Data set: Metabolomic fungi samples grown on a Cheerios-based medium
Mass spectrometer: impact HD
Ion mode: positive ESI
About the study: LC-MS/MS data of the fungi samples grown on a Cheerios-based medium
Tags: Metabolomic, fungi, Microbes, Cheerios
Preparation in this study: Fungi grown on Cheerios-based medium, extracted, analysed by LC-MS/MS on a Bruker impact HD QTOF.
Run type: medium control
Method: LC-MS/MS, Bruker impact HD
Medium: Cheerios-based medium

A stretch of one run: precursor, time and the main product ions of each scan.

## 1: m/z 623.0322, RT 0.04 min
269.9408 <45>; 289.9443 <66>; 290.9283 <36>; 331.9560 <71>; 351.9637 <83>; 353.9575 <54>; 393.9732 <196>; 413.9790 <131>; 415.9729 <103>; 455.9889 <162>; 457.9846 <43>; 475.9938 <163>; 477.9912 <296>; 540.0052 <858>; 541.0096 <79>; 558.0187 <288>; 623.0312 <1000>.

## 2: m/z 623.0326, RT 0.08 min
269.9335 <46>; 274.9311 <39>; 289.9415 <38>; 291.9407 <49>; 331.9547 <82>; 351.9589 <80>; 353.9605 <44>; 393.9712 <195>; 413.9768 <149>; 415.9725 <118>; 455.9852 <165>; 475.9927 <199>; 477.9900 <299>; 478.9947 <39>; 540.0070 <888>; 541.0087 <102>; 558.0153 <291>; 623.0309 <1000>.

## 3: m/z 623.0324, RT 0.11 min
289.9457 <38>; 331.9532 <123>; 351.9618 <59>; 373.9697 <38>; 393.9712 <123>; 395.9670 <43>; 413.9765 <104>; 415.9727 <85>; 455.9878 <150>; 457.9880 <74>; 475.9925 <123>; 477.9896 <318>; 478.9890 <41>; 540.0077 <811>; 541.0101 <128>; 558.0186 <253>; 559.0209 <42>; 623.0317 <1000>.

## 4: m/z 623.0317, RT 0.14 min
289.9479 <73>; 291.9426 <39>; 311.9508 <48>; 331.9555 <81>; 351.9597 <71>; 353.9539 <40>; 393.9726 <217>; 413.9769 <140>; 415.9745 <106>; 455.9867 <172>; 457.9862 <52>; 475.9939 <171>; 477.9887 <407>; 478.9879 <48>; 540.0057 <823>; 541.0086 <100>; 558.0159 <290>; 623.0308 <1000>.

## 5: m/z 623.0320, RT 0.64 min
245.9400 <39>; 289.9422 <63>; 290.9274 <39>; 331.9583 <73>; 349.9654 <40>; 351.9623 <90>; 393.9705 <198>; 413.9755 <144>; 415.9716 <178>; 455.9893 <195>; 457.9872 <47>; 475.9939 <182>; 477.9907 <342>; 478.9860 <45>; 540.0056 <883>; 541.0109 <105>; 558.0176 <300>; 623.0342 <1000>.

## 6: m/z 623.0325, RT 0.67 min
287.9502 <53>; 289.9462 <44>; 331.9570 <53>; 333.9497 <40>; 351.9640 <39>; 353.9563 <46>; 393.9720 <240>; 413.9792 <122>; 415.9731 <62>; 455.9872 <140>; 457.9818 <45>; 475.9928 <237>; 477.9899 <290>; 478.9873 <40>; 540.0063 <840>; 541.0049 <127>; 558.0222 <233>; 623.0316 <1000>.

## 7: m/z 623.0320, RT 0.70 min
287.9489 <65>; 289.9434 <64>; 329.9615 <41>; 331.9575 <95>; 333.9504 <41>; 351.9601 <89>; 393.9735 <188>; 413.9772 <99>; 415.9728 <106>; 455.9904 <140>; 457.9825 <42>; 475.9937 <196>; 477.9880 <272>; 540.0068 <896>; 541.0086 <86>; 558.0165 <322>; 559.0143 <41>; 623.0323 <1000>.

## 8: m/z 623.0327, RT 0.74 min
289.9445 <101>; 291.9394 <54>; 331.9545 <87>; 351.9622 <84>; 373.9642 <73>; 393.9720 <139>; 413.9754 <113>; 415.9758 <123>; 455.9852 <177>; 457.9803 <65>; 475.9959 <212>; 477.9900 <325>; 478.9944 <57>; 540.0065 <874>; 541.0083 <101>; 558.0192 <272>; 559.0197 <49>; 623.0327 <1000>.

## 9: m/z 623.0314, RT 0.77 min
289.9420 <55>; 331.9542 <86>; 351.9598 <64>; 352.9431 <39>; 353.9522 <46>; 393.9720 <165>; 413.9760 <83>; 415.9752 <99>; 416.9647 <39>; 455.9901 <122>; 457.9853 <75>; 475.9935 <138>; 477.9907 <286>; 478.9898 <49>; 540.0054 <821>; 541.0092 <80>; 558.0182 <257>; 623.0311 <1000>.

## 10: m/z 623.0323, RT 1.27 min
125.9915 <46>; 289.9432 <95>; 331.9536 <62>; 351.9608 <99>; 373.9663 <51>; 391.9730 <44>; 393.9721 <191>; 395.9694 <44>; 413.9761 <108>; 415.9752 <100>; 455.9894 <166>; 475.9922 <191>; 477.9905 <346>; 496.0026 <41>; 540.0059 <852>; 541.0061 <100>; 558.0145 <270>; 623.0341 <1000>.

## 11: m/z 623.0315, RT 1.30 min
269.9389 <60>; 289.9435 <93>; 331.9539 <95>; 351.9612 <86>; 373.9654 <49>; 393.9737 <158>; 413.9789 <139>; 415.9737 <129>; 455.9866 <192>; 457.9818 <54>; 475.9938 <193>; 477.9892 <308>; 478.9878 <53>; 540.0069 <932>; 541.0098 <137>; 558.0171 <310>; 602.0270 <49>; 623.0319 <1000>.

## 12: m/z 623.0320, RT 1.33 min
289.9441 <49>; 331.9550 <70>; 349.9672 <68>; 351.9635 <52>; 373.9652 <39>; 391.9720 <41>; 393.9723 <145>; 413.9764 <117>; 415.9697 <125>; 455.9877 <192>; 457.9809 <45>; 475.9949 <170>; 477.9904 <287>; 540.0063 <833>; 541.0112 <91>; 558.0153 <299>; 559.0182 <46>; 623.0320 <1000>.

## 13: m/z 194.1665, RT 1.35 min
58.0693 <47>; 111.0925 <703>; 125.1088 <522>; 126.1165 <1000>; 127.1224 <85>; 136.9525 <50>; 138.0686 <82>; 168.9284 <81>; 194.1679 <115>.

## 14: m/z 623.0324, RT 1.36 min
269.9388 <47>; 289.9418 <43>; 329.9593 <49>; 331.9540 <116>; 351.9625 <53>; 373.9691 <36>; 393.9715 <146>; 413.9785 <118>; 415.9754 <126>; 455.9889 <181>; 457.9803 <40>; 475.9943 <187>; 477.9902 <276>; 540.0062 <811>; 541.0060 <86>; 558.0172 <331>; 559.0209 <36>; 623.0331 <1000>.

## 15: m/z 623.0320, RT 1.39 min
269.9383 <50>; 331.9550 <88>; 351.9624 <59>; 373.9637 <50>; 391.9723 <53>; 393.9687 <218>; 395.9693 <57>; 413.9781 <144>; 415.9748 <124>; 455.9856 <126>; 457.9814 <85>; 475.9943 <186>; 477.9894 <432>; 478.9948 <48>; 540.0073 <848>; 541.0139 <135>; 558.0184 <321>; 623.0327 <1000>.

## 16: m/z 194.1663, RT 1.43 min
97.0801 <61>; 108.0817 <32>; 110.0803 <36>; 111.0929 <717>; 112.0961 <61>; 121.1002 <41>; 125.1082 <535>; 126.1152 <1000>; 127.1198 <61>; 137.0940 <30>; 138.0660 <43>; 169.0051 <44>; 186.9358 <36>; 194.1697 <84>.

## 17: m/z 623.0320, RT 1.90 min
287.9479 <53>; 289.9432 <71>; 331.9562 <133>; 349.9639 <54>; 351.9605 <61>; 393.9720 <206>; 395.9698 <55>; 413.9765 <136>; 415.9734 <173>; 455.9909 <160>; 457.9844 <73>; 475.9971 <199>; 477.9895 <335>; 540.0043 <879>; 541.0093 <110>; 558.0172 <304>; 602.0187 <51>; 623.0323 <1000>.

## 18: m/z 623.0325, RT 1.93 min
125.9922 <37>; 247.9339 <34>; 287.9474 <40>; 289.9453 <49>; 331.9531 <73>; 351.9611 <56>; 393.9694 <190>; 413.9777 <72>; 415.9708 <94>; 455.9891 <129>; 475.9968 <174>; 477.9889 <233>; 478.9867 <33>; 540.0058 <779>; 541.0128 <114>; 558.0170 <248>; 559.0241 <37>; 623.0309 <1000>.

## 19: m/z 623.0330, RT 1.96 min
289.9462 <62>; 329.9591 <45>; 331.9543 <85>; 351.9587 <68>; 353.9531 <44>; 373.9649 <47>; 393.9716 <154>; 413.9753 <109>; 415.9708 <143>; 455.9900 <195>; 457.9867 <51>; 475.9936 <160>; 477.9911 <282>; 478.9919 <64>; 540.0082 <761>; 541.0062 <88>; 558.0168 <257>; 623.0313 <1000>.

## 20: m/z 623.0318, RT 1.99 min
287.9507 <44>; 289.9427 <48>; 329.9588 <44>; 331.9550 <96>; 351.9629 <66>; 393.9736 <166>; 413.9765 <115>; 415.9737 <106>; 455.9885 <215>; 457.9856 <48>; 475.9942 <167>; 477.9905 <282>; 478.9935 <44>; 540.0063 <822>; 541.0112 <91>; 558.0167 <253>; 559.0184 <47>; 623.0336 <1000>.

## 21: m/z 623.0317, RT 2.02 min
204.9750 <40>; 289.9435 <47>; 290.9290 <42>; 331.9568 <84>; 351.9604 <59>; 393.9733 <202>; 413.9768 <141>; 415.9704 <119>; 455.9855 <133>; 457.9827 <52>; 475.9944 <138>; 476.9942 <36>; 477.9888 <289>; 540.0056 <760>; 541.0090 <113>; 558.0156 <273>; 559.0219 <51>; 623.0327 <1000>.

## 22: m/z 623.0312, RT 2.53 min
289.9432 <69>; 291.9449 <44>; 331.9554 <66>; 349.9733 <48>; 351.9586 <70>; 393.9688 <160>; 413.9753 <89>; 415.9735 <81>; 455.9858 <221>; 475.9920 <187>; 477.9914 <277>; 540.0073 <907>; 541.0101 <97>; 558.0146 <309>; 623.0334 <1000>.

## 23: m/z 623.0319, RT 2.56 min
289.9416 <77>; 290.9284 <41>; 291.9409 <53>; 309.9532 <45>; 331.9557 <67>; 351.9587 <72>; 373.9611 <50>; 393.9715 <139>; 413.9782 <100>; 415.9731 <109>; 455.9895 <167>; 457.9863 <43>; 475.9953 <203>; 477.9914 <310>; 540.0058 <815>; 541.0089 <142>; 558.0179 <240>; 623.0317 <1000>.

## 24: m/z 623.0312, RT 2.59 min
274.9314 <34>; 287.9504 <39>; 289.9449 <36>; 290.9290 <38>; 311.9468 <37>; 331.9518 <80>; 351.9632 <61>; 393.9726 <149>; 413.9787 <61>; 415.9740 <117>; 455.9880 <187>; 457.9796 <74>; 475.9912 <157>; 477.9899 <223>; 540.0057 <688>; 541.0048 <85>; 558.0193 <220>; 623.0313 <1000>.

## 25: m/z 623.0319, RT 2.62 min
245.9354 <44>; 289.9474 <51>; 329.9594 <44>; 331.9541 <99>; 351.9603 <75>; 353.9571 <55>; 373.9671 <42>; 393.9731 <158>; 413.9790 <134>; 415.9723 <95>; 455.9879 <176>; 457.9844 <43>; 475.9920 <150>; 477.9893 <308>; 540.0065 <748>; 541.0085 <96>; 558.0139 <309>; 623.0318 <1000>.

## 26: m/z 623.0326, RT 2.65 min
289.9420 <52>; 331.9551 <72>; 351.9599 <40>; 393.9715 <144>; 413.9768 <152>; 415.9719 <87>; 455.9883 <153>; 457.9840 <55>; 475.9943 <109>; 477.9920 <239>; 478.9905 <56>; 540.0056 <765>; 541.0118 <94>; 558.0187 <283>; 559.0232 <40>; 623.0327 <1000>.

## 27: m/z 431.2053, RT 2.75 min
166.0498 <55>; 167.0563 <35>; 180.0892 <1000>; 181.0917 <132>; 184.0600 <161>; 185.0661 <37>; 208.0964 <32>; 234.1139 <62>.

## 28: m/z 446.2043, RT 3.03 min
167.0619 <34>; 180.0897 <747>; 181.0899 <129>; 194.1034 <70>; 195.1028 <34>; 207.0662 <858>; 208.0695 <122>; 209.0762 <52>; 225.0768 <1000>; 226.0796 <136>; 227.0802 <37>; 249.1165 <68>; 267.1248 <129>; 446.2080 <186>.

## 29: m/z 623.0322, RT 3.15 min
125.9910 <39>; 289.9449 <44>; 311.9492 <48>; 331.9557 <79>; 351.9612 <74>; 393.9716 <175>; 395.9666 <44>; 413.9794 <132>; 415.9725 <83>; 455.9862 <136>; 457.9857 <65>; 475.9934 <201>; 477.9919 <353>; 540.0070 <755>; 541.0072 <111>; 558.0153 <241>; 602.0244 <46>; 623.0322 <1000>.

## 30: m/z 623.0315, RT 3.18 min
269.9395 <44>; 329.9599 <52>; 331.9561 <115>; 351.9606 <59>; 391.9766 <43>; 393.9718 <140>; 395.9674 <52>; 413.9769 <95>; 415.9716 <107>; 455.9873 <123>; 475.9946 <156>; 477.9906 <333>; 478.9895 <51>; 540.0047 <818>; 541.0087 <78>; 542.0115 <44>; 558.0167 <307>; 623.0328 <1000>.

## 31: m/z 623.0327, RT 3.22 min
269.9321 <37>; 289.9449 <37>; 291.9388 <40>; 331.9541 <82>; 351.9603 <37>; 393.9722 <197>; 395.9664 <48>; 413.9796 <118>; 415.9725 <64>; 455.9857 <133>; 457.9825 <53>; 475.9939 <164>; 477.9903 <243>; 540.0063 <875>; 541.0056 <100>; 558.0169 <267>; 623.0336 <1000>.

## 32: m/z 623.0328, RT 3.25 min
289.9466 <50>; 309.9530 <41>; 331.9512 <73>; 351.9609 <64>; 353.9565 <54>; 393.9728 <168>; 413.9761 <108>; 415.9786 <91>; 455.9871 <132>; 456.9959 <41>; 475.9940 <142>; 477.9897 <241>; 479.0009 <43>; 540.0063 <740>; 541.0081 <86>; 558.0162 <243>; 559.0225 <40>; 623.0330 <1000>.

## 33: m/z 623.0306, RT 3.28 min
125.9935 <53>; 289.9482 <63>; 290.9265 <59>; 291.9381 <43>; 331.9540 <116>; 351.9600 <77>; 393.9706 <143>; 413.9763 <97>; 415.9724 <115>; 455.9871 <133>; 475.9952 <186>; 477.9895 <278>; 540.0068 <837>; 541.0071 <121>; 558.0168 <305>; 559.0197 <41>; 623.0302 <1000>.

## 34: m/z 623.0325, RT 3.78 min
289.9420 <79>; 291.9406 <61>; 329.9603 <48>; 331.9552 <68>; 351.9613 <55>; 373.9649 <44>; 393.9713 <158>; 395.9637 <47>; 413.9766 <96>; 415.9728 <112>; 455.9864 <147>; 457.9779 <67>; 475.9918 <126>; 477.9929 <257>; 540.0073 <852>; 541.0090 <74>; 558.0163 <250>; 623.0321 <1000>.

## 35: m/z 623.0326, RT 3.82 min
269.9380 <47>; 290.9279 <57>; 331.9559 <88>; 349.9640 <44>; 351.9608 <93>; 393.9712 <177>; 395.9695 <59>; 413.9745 <140>; 415.9753 <81>; 455.9873 <204>; 457.9871 <44>; 475.9937 <227>; 477.9904 <351>; 540.0064 <913>; 541.0099 <123>; 558.0164 <232>; 623.0334 <1000>.

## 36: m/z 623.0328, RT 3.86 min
123.0406 <42>; 125.9941 <42>; 289.9413 <59>; 329.9542 <46>; 331.9572 <89>; 351.9590 <72>; 353.9590 <40>; 393.9741 <178>; 413.9778 <109>; 415.9742 <105>; 455.9886 <148>; 457.9795 <49>; 475.9927 <126>; 477.9879 <288>; 540.0052 <805>; 541.0139 <119>; 558.0174 <305>; 623.0312 <1000>.

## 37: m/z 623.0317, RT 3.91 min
289.9445 <49>; 323.1485 <46>; 331.9523 <62>; 351.9593 <62>; 373.9666 <40>; 393.9723 <164>; 395.9659 <42>; 413.9788 <116>; 415.9701 <103>; 455.9861 <171>; 457.9801 <71>; 475.9997 <202>; 477.9894 <274>; 478.9839 <60>; 540.0071 <667>; 541.0074 <94>; 558.0179 <219>; 623.0322 <1000>.

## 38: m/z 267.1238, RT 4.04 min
119.0867 <43>; 121.1021 <40>; 123.0817 <113>; 163.0788 <39>; 165.0906 <40>; 177.0544 <36>; 177.0893 <41>; 181.0872 <62>; 192.0459 <71>; 205.0831 <51>; 207.0669 <1000>; 208.0695 <105>; 210.0571 <42>; 216.0807 <55>; 219.0659 <48>; 231.1010 <35>; 249.1097 <150>; 267.1232 <48>.

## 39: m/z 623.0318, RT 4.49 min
123.0402 <76>; 193.0841 <60>; 289.9445 <83>; 311.1480 <55>; 331.9574 <94>; 373.9658 <71>; 393.9715 <204>; 395.9705 <78>; 413.9778 <160>; 415.9744 <121>; 455.9855 <173>; 457.9839 <58>; 475.9940 <149>; 477.9911 <369>; 540.0047 <991>; 541.0067 <152>; 558.0154 <369>; 623.0306 <1000>.

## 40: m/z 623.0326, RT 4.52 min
125.9929 <39>; 209.0777 <42>; 235.1279 <41>; 237.1106 <64>; 287.9520 <41>; 289.9496 <43>; 351.9609 <70>; 353.9595 <65>; 393.9718 <151>; 413.9780 <94>; 415.9734 <90>; 455.9903 <120>; 475.9935 <142>; 477.9881 <277>; 540.0059 <981>; 541.0090 <68>; 558.0159 <198>; 623.0318 <1000>.

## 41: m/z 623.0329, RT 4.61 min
137.0580 <63>; 193.0823 <45>; 289.9433 <94>; 321.1291 <48>; 331.9559 <153>; 333.9476 <47>; 351.9647 <71>; 393.9717 <169>; 395.9648 <45>; 413.9810 <146>; 415.9718 <106>; 455.9863 <170>; 475.9907 <200>; 477.9898 <415>; 540.0046 <811>; 541.0122 <126>; 558.0160 <350>; 623.0313 <1000>.

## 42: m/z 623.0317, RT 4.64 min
209.0788 <58>; 237.1125 <63>; 267.1214 <63>; 289.9454 <77>; 331.9539 <85>; 351.9640 <74>; 353.9509 <55>; 373.9656 <57>; 393.9730 <147>; 413.9785 <91>; 415.9691 <110>; 455.9873 <176>; 475.9939 <200>; 477.9921 <346>; 540.0072 <888>; 541.0068 <118>; 558.0172 <256>; 623.0317 <1000>.

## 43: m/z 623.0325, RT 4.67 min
123.0806 <48>; 137.0582 <56>; 181.0815 <56>; 209.0771 <56>; 221.1149 <49>; 331.9529 <98>; 351.9637 <49>; 353.9575 <57>; 393.9699 <178>; 413.9763 <114>; 415.9745 <90>; 455.9892 <111>; 475.9930 <122>; 477.9896 <244>; 540.0070 <852>; 541.0106 <61>; 558.0140 <289>; 623.0325 <1000>.

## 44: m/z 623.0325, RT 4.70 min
123.0433 <66>; 137.0595 <77>; 193.0808 <48>; 269.9407 <51>; 331.9548 <94>; 337.1732 <61>; 351.9603 <71>; 393.9721 <172>; 413.9819 <125>; 415.9788 <81>; 455.9864 <143>; 475.9938 <177>; 477.9871 <267>; 478.9892 <58>; 540.0065 <912>; 541.0104 <115>; 558.0155 <309>; 623.0325 <1000>.

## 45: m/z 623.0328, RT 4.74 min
123.0440 <56>; 123.0814 <45>; 137.0595 <52>; 181.0847 <66>; 289.9456 <65>; 311.1509 <51>; 331.9536 <90>; 351.9624 <46>; 393.9660 <169>; 413.9794 <93>; 415.9730 <112>; 455.9879 <131>; 475.9948 <170>; 477.9912 <307>; 540.0076 <818>; 541.0143 <49>; 558.0164 <218>; 623.0313 <1000>.

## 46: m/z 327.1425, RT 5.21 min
148.0761 <45>; 176.1081 <257>; 177.1110 <30>; 281.1666 <1000>; 282.1677 <200>; 283.1725 <32>; 296.1900 <150>; 297.1938 <40>; 325.2283 <172>.

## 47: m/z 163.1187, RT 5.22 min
92.0513 <95>; 93.0602 <70>; 105.0581 <388>; 106.0658 <516>; 113.0562 <306>; 118.0664 <76>; 119.0560 <465>; 120.0450 <267>; 120.0820 <292>; 121.0899 <376>; 126.0640 <130>; 127.0717 <101>; 134.0979 <487>; 137.0469 <75>; 141.0858 <286>; 148.0766 <1000>; 149.0777 <76>; 149.1210 <627>.

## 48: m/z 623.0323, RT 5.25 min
181.0831 <76>; 209.0790 <74>; 237.1117 <84>; 255.1195 <69>; 289.9452 <68>; 331.9527 <88>; 351.9606 <100>; 393.9713 <328>; 413.9777 <141>; 415.9763 <168>; 455.9852 <201>; 475.9904 <259>; 477.9888 <324>; 478.9906 <117>; 540.0059 <878>; 541.0087 <121>; 558.0154 <271>; 623.0323 <1000>.

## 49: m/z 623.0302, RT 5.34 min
97.0667 <83>; 123.0412 <104>; 137.0589 <82>; 181.0871 <80>; 209.0772 <64>; 269.9373 <69>; 289.9460 <72>; 393.9704 <145>; 413.9772 <106>; 415.9743 <174>; 455.9890 <111>; 457.9806 <61>; 475.9928 <173>; 477.9907 <359>; 540.0060 <918>; 541.0038 <98>; 558.0139 <404>; 623.0303 <1000>.

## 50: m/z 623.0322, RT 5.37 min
123.0429 <65>; 137.0580 <69>; 209.0792 <65>; 289.9395 <63>; 295.1475 <64>; 331.9545 <130>; 393.9740 <171>; 413.9796 <113>; 415.9682 <100>; 455.9901 <190>; 457.9813 <70>; 475.9951 <144>; 477.9877 <372>; 478.9883 <70>; 540.0069 <777>; 541.0108 <93>; 558.0151 <338>; 623.0322 <1000>.

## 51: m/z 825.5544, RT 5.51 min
97.0653 <8>; 123.0412 <17>; 181.0823 <19>; 193.0840 <12>; 195.1017 <11>; 197.0813 <11>; 209.0761 <12>; 211.0908 <9>; 221.1176 <10>; 223.0970 <9>; 255.1206 <7>; 293.1380 <13>; 295.1541 <11>; 337.1611 <9>; 349.2020 <8>; 353.1580 <8>; 413.1760 <9>; 825.5532 <1000>.

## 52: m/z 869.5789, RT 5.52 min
123.0415 <73>; 137.0570 <50>; 139.0758 <36>; 151.0733 <33>; 179.1064 <37>; 195.1026 <43>; 237.1125 <49>; 251.1274 <48>; 253.1033 <63>; 255.1198 <37>; 271.1209 <36>; 293.1385 <35>; 325.1589 <38>; 341.1573 <37>; 365.1985 <36>; 439.2217 <35>; 782.5314 <37>; 869.5789 <1000>.

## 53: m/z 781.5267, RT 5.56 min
123.0431 <50>; 123.0796 <46>; 181.0851 <45>; 184.0744 <1000>; 185.0745 <38>; 195.0986 <41>; 197.0805 <35>; 209.0778 <61>; 237.1111 <35>; 255.1229 <49>; 325.1651 <47>; 341.1604 <38>; 341.2706 <45>; 439.2292 <37>; 465.2456 <56>; 523.2936 <40>; 693.4767 <34>; 779.3855 <41>.

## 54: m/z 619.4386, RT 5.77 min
97.0645 <66>; 123.0433 <118>; 139.0740 <65>; 169.0876 <68>; 209.0804 <94>; 290.9271 <70>; 313.1628 <73>; 323.1458 <58>; 331.9562 <80>; 349.9701 <61>; 393.9695 <147>; 413.9730 <105>; 415.9757 <167>; 476.0002 <215>; 477.9917 <270>; 540.0047 <799>; 558.0242 <186>; 619.4413 <1000>.

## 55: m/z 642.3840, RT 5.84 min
123.0417 <295>; 181.0851 <230>; 195.0996 <235>; 231.1033 <226>; 246.1137 <411>; 274.1083 <555>; 275.0932 <286>; 292.1176 <395>; 295.1501 <261>; 318.0993 <452>; 320.1137 <992>; 329.1611 <252>; 336.1071 <544>; 364.1049 <874>; 374.1595 <559>; 376.1720 <358>; 382.1145 <1000>; 392.1745 <244>.

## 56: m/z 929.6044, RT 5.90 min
123.0465 <140>; 137.0577 <163>; 181.0858 <107>; 195.0995 <145>; 197.0773 <127>; 211.0930 <166>; 251.1272 <89>; 255.1212 <158>; 323.1517 <83>; 369.1863 <96>; 453.2063 <90>; 473.2408 <89>; 474.2820 <935>; 475.2923 <408>; 476.2996 <1000>; 477.2149 <112>; 477.2995 <360>; 543.3445 <112>.

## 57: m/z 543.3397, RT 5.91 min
121.0635 <73>; 123.0417 <166>; 123.0831 <73>; 137.0574 <119>; 181.0870 <166>; 197.0787 <138>; 209.0792 <158>; 223.0953 <109>; 237.1112 <106>; 253.1465 <72>; 265.1082 <98>; 283.1189 <70>; 293.1751 <66>; 295.1521 <82>; 407.2422 <1000>; 408.2449 <272>; 532.3460 <88>; 543.3458 <200>.

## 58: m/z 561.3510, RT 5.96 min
111.0818 <62>; 123.0424 <70>; 137.0579 <94>; 179.0659 <44>; 181.0858 <59>; 197.0813 <70>; 209.0797 <47>; 209.1224 <40>; 253.1456 <44>; 265.0996 <43>; 281.1332 <45>; 295.1533 <42>; 389.2464 <40>; 408.2504 <45>; 505.2854 <127>; 559.2837 <61>; 559.3889 <97>; 561.3500 <1000>.

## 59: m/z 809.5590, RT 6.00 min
123.0437 <73>; 137.0558 <72>; 184.0742 <83>; 197.0787 <95>; 209.0829 <71>; 211.0937 <64>; 223.0976 <85>; 255.1202 <67>; 339.1457 <49>; 341.1615 <73>; 343.1687 <78>; 369.1891 <48>; 387.2001 <52>; 488.2971 <252>; 489.2986 <126>; 490.3155 <413>; 491.3137 <81>; 809.5591 <1000>.

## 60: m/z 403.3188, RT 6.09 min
95.0846 <72>; 109.1019 <69>; 111.0458 <60>; 119.0881 <109>; 123.0441 <131>; 123.0786 <69>; 125.0553 <61>; 133.1032 <65>; 145.1034 <61>; 165.0541 <67>; 179.0688 <61>; 181.0833 <99>; 197.0833 <63>; 255.1160 <131>; 256.1247 <95>; 376.2818 <147>; 401.3085 <107>; 403.3177 <1000>.

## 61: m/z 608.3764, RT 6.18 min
123.0425 <57>; 123.0825 <49>; 137.0596 <50>; 179.0700 <49>; 181.0853 <45>; 195.1019 <55>; 197.0794 <45>; 209.0818 <40>; 237.1141 <56>; 255.1237 <51>; 307.1540 <46>; 323.1495 <44>; 339.1440 <38>; 407.2356 <61>; 436.2627 <41>; 552.3145 <126>; 605.4168 <47>; 608.3763 <1000>.

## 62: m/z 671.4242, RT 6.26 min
123.0429 <22>; 151.0745 <18>; 311.1472 <13>; 360.2153 <417>; 361.2184 <95>; 407.2422 <426>; 408.2450 <100>; 615.3586 <39>; 669.4072 <23>; 671.4244 <1000>.

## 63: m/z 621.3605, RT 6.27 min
123.0440 <15>; 393.9721 <19>; 415.9721 <15>; 455.9899 <18>; 475.9882 <21>; 477.9845 <27>; 519.2920 <29>; 521.3096 <73>; 522.3115 <27>; 540.0073 <98>; 541.0120 <16>; 544.2889 <17>; 558.0146 <37>; 565.2981 <18>; 618.3639 <42>; 619.3647 <23>; 619.4368 <20>; 621.3609 <1000>.

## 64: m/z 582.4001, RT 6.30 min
169.0505 <228>; 202.1239 <167>; 203.1083 <91>; 204.1393 <259>; 230.1189 <814>; 231.1224 <111>; 232.1345 <1000>; 233.1384 <185>; 248.1291 <228>; 258.1145 <152>; 260.1295 <124>; 276.1246 <803>; 277.1270 <121>; 278.1385 <106>; 294.1351 <295>; 304.1193 <410>; 322.1299 <603>; 323.1327 <103>.

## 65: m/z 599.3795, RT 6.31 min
169.0513 <193>; 204.1404 <177>; 209.0786 <161>; 230.1190 <601>; 232.1343 <771>; 237.1110 <182>; 248.1318 <183>; 258.1147 <158>; 276.1239 <707>; 294.1339 <330>; 302.1020 <395>; 304.1204 <439>; 322.1298 <945>; 323.1337 <186>; 378.1952 <173>; 546.3024 <1000>; 547.3124 <230>; 548.3187 <516>.

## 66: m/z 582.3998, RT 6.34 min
179.0346 <165>; 181.0848 <77>; 193.0841 <86>; 206.0813 <85>; 209.0783 <127>; 230.1187 <1000>; 231.1217 <137>; 232.1304 <142>; 260.0907 <74>; 274.1082 <188>; 275.1082 <83>; 276.1254 <589>; 277.1271 <129>; 302.1062 <154>; 304.1190 <85>; 320.1144 <110>; 332.1856 <99>; 376.1793 <82>.

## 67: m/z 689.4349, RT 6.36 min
123.0430 <69>; 137.0595 <47>; 195.1002 <39>; 197.0794 <48>; 251.1082 <58>; 253.1088 <37>; 255.1218 <46>; 279.1046 <54>; 307.0993 <93>; 325.1749 <45>; 329.1584 <36>; 353.1742 <94>; 381.1703 <67>; 517.3283 <42>; 633.3701 <69>; 634.3792 <40>; 686.4435 <49>; 689.4359 <1000>.

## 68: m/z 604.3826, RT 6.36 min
123.0428 <121>; 179.1071 <40>; 181.0861 <46>; 195.0986 <45>; 209.0816 <41>; 211.0948 <42>; 221.0804 <44>; 237.0931 <42>; 251.1085 <71>; 279.1009 <44>; 279.1555 <70>; 307.0916 <38>; 329.1623 <81>; 353.1757 <81>; 546.3075 <55>; 548.3155 <87>; 602.3665 <296>; 604.3813 <1000>.

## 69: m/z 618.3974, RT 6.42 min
105.0349 <12>; 123.0417 <12>; 195.0999 <13>; 209.0801 <18>; 255.1212 <14>; 295.0989 <15>; 329.1584 <17>; 369.1716 <18>; 477.9913 <12>; 488.2582 <10>; 540.0049 <40>; 558.0130 <12>; 560.3171 <21>; 562.3369 <71>; 563.3398 <21>; 616.3837 <247>; 616.4571 <11>; 618.3973 <1000>.

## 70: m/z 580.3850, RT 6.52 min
202.1225 <56>; 228.1030 <59>; 246.1132 <68>; 274.1090 <47>; 302.1762 <226>; 303.1801 <65>; 330.1707 <152>; 348.1828 <140>; 362.2339 <159>; 376.2496 <85>; 404.2441 <274>; 405.2469 <79>; 422.2552 <47>; 478.3177 <223>; 479.3204 <60>; 506.3120 <46>; 524.3229 <94>; 580.3857 <1000>.

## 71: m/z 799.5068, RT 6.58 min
123.0429 <22>; 137.0583 <20>; 181.0842 <22>; 209.0784 <21>; 237.1124 <21>; 255.1258 <17>; 279.1589 <92>; 280.1615 <21>; 295.1538 <18>; 311.1488 <20>; 360.2172 <23>; 381.1892 <18>; 407.2393 <37>; 663.4088 <113>; 664.4133 <44>; 743.4365 <36>; 797.4929 <27>; 799.5064 <1000>.

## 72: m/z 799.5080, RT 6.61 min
91.0404 <19>; 123.0432 <18>; 151.0737 <38>; 181.0841 <12>; 219.1243 <30>; 279.1576 <60>; 360.2166 <13>; 407.2421 <415>; 408.2459 <103>; 409.2462 <16>; 488.3000 <350>; 489.3027 <93>; 490.3007 <19>; 663.4105 <129>; 664.4105 <42>; 799.5079 <1000>.

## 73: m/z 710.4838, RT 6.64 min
256.1343 <172>; 284.1294 <729>; 286.1444 <465>; 302.1406 <708>; 304.1539 <184>; 312.1245 <282>; 314.1407 <186>; 330.1353 <1000>; 331.1380 <177>; 332.1494 <211>; 348.1456 <728>; 358.1298 <293>; 358.2014 <196>; 376.1407 <936>; 377.1439 <226>; 386.1980 <453>; 394.1509 <289>; 404.2080 <287>.

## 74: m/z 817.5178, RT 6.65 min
97.0666 <5>; 123.0425 <14>; 139.0741 <5>; 195.1001 <6>; 197.0794 <7>; 211.0973 <5>; 239.0899 <6>; 255.1196 <6>; 283.1168 <5>; 295.1525 <5>; 325.1645 <6>; 645.4094 <12>; 732.4716 <24>; 733.4673 <11>; 761.4530 <21>; 762.4583 <13>; 814.5306 <6>; 817.5178 <1000>.
